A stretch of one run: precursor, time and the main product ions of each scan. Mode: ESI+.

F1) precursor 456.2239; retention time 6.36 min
strong (>30%): 99.0443 329.1390 343.1552 357.1711 361.1667 375.1841 389.1654 403.1762 421.1457 421.1936

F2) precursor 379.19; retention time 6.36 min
strong (>30%): 241.0981 255.1135 283.1080 315.1334
medium (5-30%): 347.1576
weak (<5%): 210.0923 227.1183 255.1370 301.1436 361.1638

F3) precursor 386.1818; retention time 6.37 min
strong (>30%): 291.1233 305.1386 319.1180 323.1494 333.1334 333.1705 337.1287 351.1444 351.1820 369.1551

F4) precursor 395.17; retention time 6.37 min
strong (>30%): 173.0968 271.1338 285.1489 299.1281 317.1391 331.1549 359.1494 363.1458 377.1605 395.1701

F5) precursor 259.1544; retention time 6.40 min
strong (>30%): 97.1014 125.0964 189.1126 203.1282 259.1544
medium (5-30%): 83.0858 107.0858 135.0807 153.0913 171.1021

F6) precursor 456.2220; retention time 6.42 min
strong (>30%): 249.1855 329.1407 343.1546 361.1654 375.1818 389.1633 403.1753 421.1469 421.1924 456.2198

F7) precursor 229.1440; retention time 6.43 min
strong (>30%): 109.1014 173.1176 229.1442
medium (5-30%): 81.0702 95.0857 111.0807 119.0858 137.0964 155.1069 171.1021

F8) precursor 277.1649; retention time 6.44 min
strong (>30%): 97.1014 125.0964 189.1126 203.1278 259.1550
medium (5-30%): 83.0858 107.0858 135.0807 153.0913 227.1280

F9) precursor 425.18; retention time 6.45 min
strong (>30%): 107.0856 164.0708 171.1168 301.1442 329.1389 347.1497 361.1688 393.1564 425.1841
medium (5-30%): 109.0651

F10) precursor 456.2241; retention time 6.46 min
strong (>30%): 301.1440 329.1385 343.1548 361.1286 361.1667 375.1816 389.1629 403.1752 407.1772 421.1922

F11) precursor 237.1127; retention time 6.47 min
strong (>30%): 177.0914
medium (5-30%): 117.0701 135.0807 149.0965 163.0758 205.0863 237.1124
weak (<5%): 119.0858 159.1173 219.1381

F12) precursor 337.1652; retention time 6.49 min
strong (>30%): 145.1016 171.1172 217.1227 231.1381 259.1337 273.1490 291.1595 301.1438 319.1544 337.1645

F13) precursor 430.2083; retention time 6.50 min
strong (>30%): 171.0658 189.0760 303.1232 317.1390 335.1494 349.1655 363.1444 377.1576 381.1549 395.1715

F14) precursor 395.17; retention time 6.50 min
strong (>30%): 109.0651 229.1233 243.1386 271.1337 285.1494 299.1282 317.1395 331.1551 377.1556 395.1688

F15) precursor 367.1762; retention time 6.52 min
strong (>30%): 159.1171 229.1226 243.1385 271.1334 285.1486 289.1436 303.1598 331.1547 349.1656 367.1753

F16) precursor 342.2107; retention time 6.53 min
strong (>30%): 91.0544 93.0701 105.0701 107.0858 119.0858 131.0858 133.1014 145.1015 147.0807 307.1735

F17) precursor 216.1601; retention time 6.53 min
strong (>30%): 184.1337
medium (5-30%): 81.0702 97.1014 101.0600 121.1015 138.1280 139.1120 149.0964 156.1387
weak (<5%): 93.0701

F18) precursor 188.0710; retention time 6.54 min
strong (>30%): 146.0604 174.0554 188.0711
medium (5-30%): 128.0709 146.0810
weak (<5%): 128.0498 156.0659

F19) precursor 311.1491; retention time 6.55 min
strong (>30%): 173.0965 187.1122 191.1073 205.1228 215.1075 233.1177 251.1276 265.1436 293.1391 311.1494

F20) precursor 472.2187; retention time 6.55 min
strong (>30%): 313.1433 341.1392 359.1495 377.1599 387.1423 391.1785 405.1543 419.1654 423.1676 437.1803

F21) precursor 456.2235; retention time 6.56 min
strong (>30%): 301.1434 329.1389 343.1552 361.1662 371.1496 375.1813 389.1614 403.1739 407.1777 421.1913

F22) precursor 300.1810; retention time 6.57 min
strong (>30%): 223.1335 265.1438 283.1542
medium (5-30%): 85.0287 107.0858 181.0864 181.1225 205.1229 207.1021 225.1129

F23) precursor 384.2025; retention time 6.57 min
strong (>30%): 271.1338 285.1494 289.1440 303.1599 317.1393 321.1706 331.1548 335.1503 349.1657 367.1770

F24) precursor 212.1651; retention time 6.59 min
strong (>30%): 149.1330 166.1596 212.1652
medium (5-30%): 81.0703 83.0859 93.0702 107.0858 121.1015 159.1174 167.1436

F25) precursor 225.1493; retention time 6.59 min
strong (>30%): 121.1014 207.1384
medium (5-30%): 149.0965 161.1329 179.1434 225.1490
weak (<5%): 105.0702 107.0858 119.0858 165.0915

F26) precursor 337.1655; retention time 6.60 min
strong (>30%): 157.1017 175.1121 213.1282 231.1382 259.1336 273.1491 277.1079 301.1442 319.1544 337.1646

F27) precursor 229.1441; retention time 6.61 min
strong (>30%): 109.1014 173.1176 229.1440
medium (5-30%): 81.0702 95.0857 103.0392 119.0858 137.0964 155.1069
weak (<5%): 83.0858

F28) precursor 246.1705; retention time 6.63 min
strong (>30%): 109.1015 154.1230 246.1702
medium (5-30%): 119.0859 127.1121 137.0965 172.1337 197.1177 228.1600 229.1441

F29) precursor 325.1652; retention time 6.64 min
strong (>30%): 173.0965 187.1120 215.1078 229.1229 247.1332 257.1178 275.1284 289.1438 307.1545 325.1638

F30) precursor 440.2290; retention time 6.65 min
strong (>30%): 137.0601 327.1601 345.1336 345.1709 359.1866 387.1823 391.1344 405.1534 405.1987 423.1556

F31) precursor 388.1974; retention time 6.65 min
strong (>30%): 215.1079 261.1133 275.1289 293.1395 303.1238 307.1550 321.1346 335.1500 339.1456 353.1609

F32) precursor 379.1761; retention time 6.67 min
strong (>30%): 283.1336 315.1593 361.1657 379.1753
medium (5-30%): 157.1017 241.1232 255.1377 287.0855 301.1440 333.1699

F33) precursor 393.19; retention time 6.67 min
strong (>30%): 269.1543 297.1493 301.1477 315.1601 329.1761 357.1708 375.1382 375.1837 393.1914
medium (5-30%): 107.0856

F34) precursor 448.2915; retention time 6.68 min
strong (>30%): 81.0701 91.0545 93.0701 109.0652 131.0858 167.0710 181.0863 261.1122 303.1248 381.1585

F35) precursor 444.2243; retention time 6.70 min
strong (>30%): 317.1392 331.1548 349.1278 349.1659 359.1495 367.1768 377.1628 391.1772 395.1767 409.1944

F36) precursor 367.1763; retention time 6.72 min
strong (>30%): 107.0857 201.1280 229.1227 243.1384 289.1439 303.1595 317.1389 331.1542 349.1662 367.1749

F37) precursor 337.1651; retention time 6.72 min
strong (>30%): 171.1172 199.1120 213.1280 231.1387 259.1330 273.1490 291.1594 301.1437 319.1547 337.1634

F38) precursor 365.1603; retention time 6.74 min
strong (>30%): 171.1171 287.1283 347.1494 347.1865 365.1586
medium (5-30%): 119.0857 157.1015 241.1225 301.1444 329.1757

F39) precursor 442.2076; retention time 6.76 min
strong (>30%): 301.1435 329.1387 347.1494 361.1654 375.1446 379.1780 389.1552 393.1536 407.1670 410.2286

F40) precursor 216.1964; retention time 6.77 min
strong (>30%): 83.0859 97.1014 163.1485 181.1591
medium (5-30%): 81.0702 95.0858 97.0650 107.0858 121.1015 198.1857

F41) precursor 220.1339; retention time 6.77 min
strong (>30%): 105.0701 188.1074 220.1337
medium (5-30%): 122.0967
weak (<5%): 160.1122

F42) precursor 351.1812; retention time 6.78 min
strong (>30%): 119.0857 121.1013 133.1013 171.1172 227.1436 273.1490 287.1648 315.1591 333.1702 351.1803

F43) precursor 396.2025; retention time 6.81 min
strong (>30%): 301.1437 315.1593 319.1542 329.1389 333.1704 343.1552 347.1499 360.2278 361.1656 379.1768

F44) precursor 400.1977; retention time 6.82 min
strong (>30%): 287.1282 305.1384 319.1543 323.1496 333.1335 337.1649 347.1491 351.1444 365.1597 383.1702

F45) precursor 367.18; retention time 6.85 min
strong (>30%): 155.0817 229.1232 240.1837 243.1385 271.1336 289.1439 303.1594 331.1544 349.1654 367.1767

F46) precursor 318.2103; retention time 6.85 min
strong (>30%): 119.0858 177.1643 213.1312 223.1698 255.1420 301.1836
medium (5-30%): 135.1171 205.1592 241.1804 318.2101

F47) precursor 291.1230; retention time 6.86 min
strong (>30%): 121.0287
medium (5-30%): 123.0443 135.0807 171.0808 189.0914 213.0916 217.0866 231.1021 245.1176 259.0968

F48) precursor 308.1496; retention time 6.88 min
strong (>30%): 121.0286 217.0865 231.1022 245.1177 259.0967 291.1232
medium (5-30%): 123.0442 135.0807 197.0812 213.0915

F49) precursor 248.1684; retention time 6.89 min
strong (>30%): 135.1171 153.1278 231.1420
medium (5-30%): 81.0702 95.0857 97.0651 107.0858 139.0757 171.1021 171.1384

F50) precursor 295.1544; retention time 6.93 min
strong (>30%): 119.0858 121.1015 145.1014 189.1278 203.1072 217.1229 231.1384 263.1272 277.1441 295.1537

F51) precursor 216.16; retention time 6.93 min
strong (>30%): 86.0967 128.1072 170.1179
medium (5-30%): 174.1492 197.9551
weak (<5%): 216.1593

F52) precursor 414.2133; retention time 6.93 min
strong (>30%): 109.0649 143.0706 165.0914 183.1020 301.1436 319.1548 333.1701 347.1493 365.1600 379.1756

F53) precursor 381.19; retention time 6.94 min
strong (>30%): 99.0080 149.0238 157.0500 215.1072 229.1235 243.1386 303.1594 345.1705 363.1813 381.1910

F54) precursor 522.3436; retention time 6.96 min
strong (>30%): 110.0967 522.3439
medium (5-30%): 93.0701 95.0493 99.0444 107.0860 123.0808 416.3181 434.3273 504.3328

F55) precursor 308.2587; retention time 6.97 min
strong (>30%): 104.0708 116.0709 170.1179 172.1335 238.1806 240.1963 308.2586
medium (5-30%): 87.0443 98.0602 184.1336

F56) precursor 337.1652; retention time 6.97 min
strong (>30%): 213.1279 259.1334 273.1492 301.1438 302.1468 319.1544 320.1579 337.1638
medium (5-30%): 109.1016 231.1383

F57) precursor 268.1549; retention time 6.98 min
strong (>30%): 152.0709 180.0658 236.1282 268.1562
medium (5-30%): 86.0967 168.0658 194.0810 205.1234 212.0922 251.1282

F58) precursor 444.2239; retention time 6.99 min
strong (>30%): 271.1339 299.1280 317.1390 331.1545 349.1655 359.1494 377.1602 391.1749 395.1755 409.1898

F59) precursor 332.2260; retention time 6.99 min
strong (>30%): 81.0702 121.1014 163.1484 187.1484 205.1591 315.1995
medium (5-30%): 93.0701 95.0857 107.0857 177.1642

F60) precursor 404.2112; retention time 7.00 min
strong (>30%): 81.0702 95.0858 107.0858 121.1015 163.1485 187.1486 205.1593 291.1591 309.1697 404.2126

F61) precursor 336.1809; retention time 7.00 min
strong (>30%): 255.1390 301.1440 319.1548
medium (5-30%): 199.1122 213.1281 241.1232 259.1353 273.1494 283.1334 336.1823

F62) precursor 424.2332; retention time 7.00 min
strong (>30%): 95.0495 96.0810 329.1384 343.1592 343.1869 371.1898 375.1428 389.1550 389.2049 407.1652

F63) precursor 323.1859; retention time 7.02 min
strong (>30%): 209.0812 247.1332 323.1850
medium (5-30%): 191.0706 207.1019 217.1228 245.1176 249.1121 265.1436 305.1737

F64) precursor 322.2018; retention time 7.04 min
strong (>30%): 115.0756 322.2020
medium (5-30%): 83.0495 87.0443 101.0600 121.0650 124.0759 133.0863 173.0811 304.1910

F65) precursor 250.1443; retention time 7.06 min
strong (>30%): 190.1230 250.1435
medium (5-30%): 97.0650 134.0967 162.0916 162.1280 191.1308
weak (<5%): 94.0654 172.1123 176.1073

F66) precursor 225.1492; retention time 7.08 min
strong (>30%): 109.1014 149.0964 225.1490
medium (5-30%): 95.0857 107.0858 121.1015 147.1171 165.1278 189.1278 207.1384

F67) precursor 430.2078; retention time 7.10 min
strong (>30%): 257.1188 303.1227 317.1389 335.1489 349.1652 363.1442 363.1819 381.1539 395.1672 413.1792

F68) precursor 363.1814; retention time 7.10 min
strong (>30%): 299.1645 345.1706 363.1803
medium (5-30%): 171.1172 225.1285 257.1541 285.1490 303.1597 317.1752 327.1594

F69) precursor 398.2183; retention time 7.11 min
strong (>30%): 285.1491 317.1753 331.1544 345.1704 349.1283 349.1658 363.1435 363.1812 381.1536 381.1926

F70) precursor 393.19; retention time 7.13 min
strong (>30%): 81.0702 93.0701 95.0858 119.0859 161.1330 162.1363 315.1598 375.1816 376.1866 393.1921

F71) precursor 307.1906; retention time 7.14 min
strong (>30%): 151.0757 207.1384 307.1906
medium (5-30%): 109.0651 119.0858 123.0807 189.1279 229.1230 289.1437 289.1802

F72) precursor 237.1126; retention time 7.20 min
strong (>30%): 177.0914 205.0864
medium (5-30%): 117.0701 145.0650 149.0965 159.1171 199.0968 219.1384 237.1122
weak (<5%): 119.0858

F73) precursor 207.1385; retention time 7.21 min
strong (>30%): 105.0702 107.0859 109.1014 119.0858 121.1015 139.1120 147.0807 147.1172 189.1278 207.1386

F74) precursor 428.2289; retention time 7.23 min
strong (>30%): 301.1434 315.1594 333.1706 343.1550 347.1865 361.1654 375.1816 379.1340 379.1795 393.1957

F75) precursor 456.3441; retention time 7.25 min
strong (>30%): 170.1545 198.1492 199.1118 210.1496 287.1284 329.1389 361.1654 389.1578 407.1724 421.1838

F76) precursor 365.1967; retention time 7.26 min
strong (>30%): 145.1013 157.1017 227.1073 287.1283 287.1643 301.1798 329.1755 347.1490 347.1867 365.1963

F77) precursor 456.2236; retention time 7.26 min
strong (>30%): 99.0444 107.0857 199.1125 287.1288 329.1391 361.1653 389.1591 403.1682 407.1727 421.1859

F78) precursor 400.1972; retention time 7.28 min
strong (>30%): 287.1283 305.1385 333.1335 333.1705 337.1647 347.1864 351.1445 365.1595 365.1979 383.1684

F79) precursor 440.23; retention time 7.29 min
strong (>30%): 115.0757 327.1599 345.1707 359.1865 373.1660 387.1813 391.1815 405.1528 405.1960 423.2117

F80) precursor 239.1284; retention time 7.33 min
strong (>30%): 105.0338 163.0758
medium (5-30%): 109.1015 119.0858 133.1015 161.0964 179.1071 207.1020 221.1539 239.1274

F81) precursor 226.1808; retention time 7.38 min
strong (>30%): 180.1751 226.1806
medium (5-30%): 81.0703 83.0859 95.0858 97.1014 107.0858 121.1015 163.1486 181.1591

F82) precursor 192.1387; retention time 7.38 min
strong (>30%): 119.0495 192.1387
medium (5-30%): 100.0759
weak (<5%): 91.0544

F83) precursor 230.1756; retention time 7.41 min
strong (>30%): 135.1170 198.1491
medium (5-30%): 93.0701 97.0650 107.0857 152.1437 153.1276 163.1120 170.1542 180.1385

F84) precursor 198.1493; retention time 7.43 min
strong (>30%): 135.1171 152.1438 198.1493
medium (5-30%): 81.0703 93.0701 95.0857 97.0651 107.0858 153.1278 170.1545

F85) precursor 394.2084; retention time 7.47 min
strong (>30%): 87.0443 101.0600 119.0706 155.0706 173.0813 205.1076
medium (5-30%): 187.0970 191.0919 259.1180 291.1442

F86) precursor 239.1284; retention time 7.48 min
strong (>30%): 105.0338 163.0758
medium (5-30%): 107.0858 119.0859 133.1015 161.0965 179.1071 207.1022 221.1174 239.1268

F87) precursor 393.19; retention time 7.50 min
strong (>30%): 93.0701 107.0857 119.0858 238.1078 269.1545 315.1595 343.1548 357.1704 375.1820 393.1908

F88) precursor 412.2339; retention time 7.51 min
strong (>30%): 317.1388 331.1913 335.1495 345.1334 345.1708 363.1443 363.1819 377.1592 377.1974 395.1661

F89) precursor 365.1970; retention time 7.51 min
strong (>30%): 107.0858 109.0652 157.1015 171.1174 227.1079 287.1286 287.1649 329.1755 347.1863 365.1967

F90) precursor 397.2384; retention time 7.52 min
strong (>30%): 397.2384
medium (5-30%): 119.0858 131.0858 145.1015 151.0757 159.0808 165.0914 171.1172 199.1122 217.1227

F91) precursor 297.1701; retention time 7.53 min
strong (>30%): 119.0858 133.1015 161.1330 173.1330 175.1485 201.1278 219.1387 247.1336 279.1591 297.1698

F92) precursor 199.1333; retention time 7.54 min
strong (>30%): 107.0858 121.1014 149.0965
medium (5-30%): 93.0701 105.0702 109.0650 131.0858 139.1120 167.1071 181.1227

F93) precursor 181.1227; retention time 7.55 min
strong (>30%): 107.0858 121.1015 149.0965
medium (5-30%): 79.0546 93.0701 105.0702 131.0858 181.1225
weak (<5%): 121.0653 163.1122

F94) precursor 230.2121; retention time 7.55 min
strong (>30%): 83.0858 95.0857 97.1014 121.1014 135.1171 177.1642 195.1748
medium (5-30%): 81.0702 107.0857 212.2013

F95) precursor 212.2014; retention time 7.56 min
strong (>30%): 83.0858 95.0858 97.1014 121.1014 177.1642 195.1747 212.2017
medium (5-30%): 81.0702 114.0917 135.1171

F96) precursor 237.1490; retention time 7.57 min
strong (>30%): 237.1492
medium (5-30%): 93.0701 113.0600 123.0807 125.0964 145.1016 159.1173 177.1278 205.1229 219.1385

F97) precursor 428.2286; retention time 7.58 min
strong (>30%): 287.1645 301.1438 315.1597 333.1698 343.1542 347.1867 361.1655 375.1799 379.1762 393.1934

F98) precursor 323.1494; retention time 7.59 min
strong (>30%): 131.0859 145.1015 157.1015 159.1172 171.1172 203.1071 217.1228 231.1025 291.1231 323.1483

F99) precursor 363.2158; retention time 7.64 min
strong (>30%): 363.2154
medium (5-30%): 81.0702 107.0857 119.0858 157.1018 271.1336 285.1489 299.1644 303.1609 345.1704

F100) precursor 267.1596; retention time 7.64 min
strong (>30%): 193.1228 207.1384 217.1230 235.1334 267.1597
medium (5-30%): 93.0702 97.0650 151.1121 189.1278 249.1488

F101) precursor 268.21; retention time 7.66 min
strong (>30%): 194.1545 268.2099
weak (<5%): 81.0703 93.0702 95.0858 98.0603 107.0858 135.1171 159.1173 233.1545

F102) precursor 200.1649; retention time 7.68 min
strong (>30%): 81.0702 85.0651 95.0858 147.1172 165.1279
medium (5-30%): 105.0702 119.0858 121.1015 123.1171 183.1385

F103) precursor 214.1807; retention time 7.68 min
strong (>30%): 81.0702 214.1808
medium (5-30%): 95.0857 105.0701 119.0859 121.1014 147.1172 165.1278 182.1544 197.1539

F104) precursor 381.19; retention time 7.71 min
strong (>30%): 107.0858 109.0651 119.0858 173.0963 285.1488 303.1595 331.1547 349.1646 363.1798 381.1899

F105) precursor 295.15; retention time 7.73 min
strong (>30%): 157.1017 171.1172 175.1120 203.1074 217.1232 235.1334 245.1179 263.1283 277.1438 295.1536

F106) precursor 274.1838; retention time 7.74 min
strong (>30%): 81.0702 95.0858 137.1328 161.1329 179.1434
medium (5-30%): 119.0859 133.1013 135.1170 193.0862 257.1576

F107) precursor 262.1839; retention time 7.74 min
strong (>30%): 135.1171 143.0893 153.1278 185.1540 245.1575
medium (5-30%): 93.0701 95.0858 97.0650 107.0858 185.0999

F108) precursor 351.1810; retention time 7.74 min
strong (>30%): 107.0859 119.0857 133.1015 145.1013 171.1172 273.1490 319.1543 333.1697 333.2069 351.1800

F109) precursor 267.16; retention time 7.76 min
strong (>30%): 97.0651 189.1278 193.1227 207.1385 217.1228 235.1334 249.1490 267.1598
medium (5-30%): 119.0859 123.0806

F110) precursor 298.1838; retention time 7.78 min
strong (>30%): 79.0546 81.0703 87.0266 93.0702 95.0858 105.0701 107.0858 119.0858 133.1014 161.1329

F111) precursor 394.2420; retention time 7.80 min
strong (>30%): 79.0546 81.0702 91.0544 93.0701 105.0701 117.0701 119.0858 131.0858 143.0859 145.1015

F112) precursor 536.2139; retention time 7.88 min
strong (>30%): 149.0237 207.0658 265.1074 295.1179
medium (5-30%): 89.0600 189.0551 193.0499
weak (<5%): 161.0601 251.0915

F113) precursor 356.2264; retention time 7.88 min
strong (>30%): 81.0703 91.0544 93.0702 105.0701 119.0858 133.1014 145.1015 307.1789 321.1709 324.2008

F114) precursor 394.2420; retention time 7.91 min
strong (>30%): 91.0543 93.0701 105.0701 107.0859 119.0858 131.0857 133.1014 345.1708 359.1870 377.2005

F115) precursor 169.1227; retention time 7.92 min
strong (>30%): 93.0701 133.1014
medium (5-30%): 81.0702 91.0544 105.0701 107.0858 109.1014 111.0807 123.1170 151.1121

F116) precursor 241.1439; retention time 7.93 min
strong (>30%): 121.1014 191.1071 209.1178
medium (5-30%): 107.0858 123.0807 127.0758 135.1169 149.0965 163.1121 167.1070

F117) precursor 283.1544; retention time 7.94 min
strong (>30%): 107.0858 125.0964 181.1226 223.1333
medium (5-30%): 83.0858 85.0287 141.0549 145.1015 149.0600 205.1228

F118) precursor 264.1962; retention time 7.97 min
strong (>30%): 79.0546 107.0858 131.0858 147.1172 170.1180 219.1750
medium (5-30%): 105.0702 119.0858 145.1015 149.0965

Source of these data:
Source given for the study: environmental samples
Instrument: Q Exactive
Extract: solid-phase extraction (PPL)
Material: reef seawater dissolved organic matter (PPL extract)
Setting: coral reef, Moorea
Title: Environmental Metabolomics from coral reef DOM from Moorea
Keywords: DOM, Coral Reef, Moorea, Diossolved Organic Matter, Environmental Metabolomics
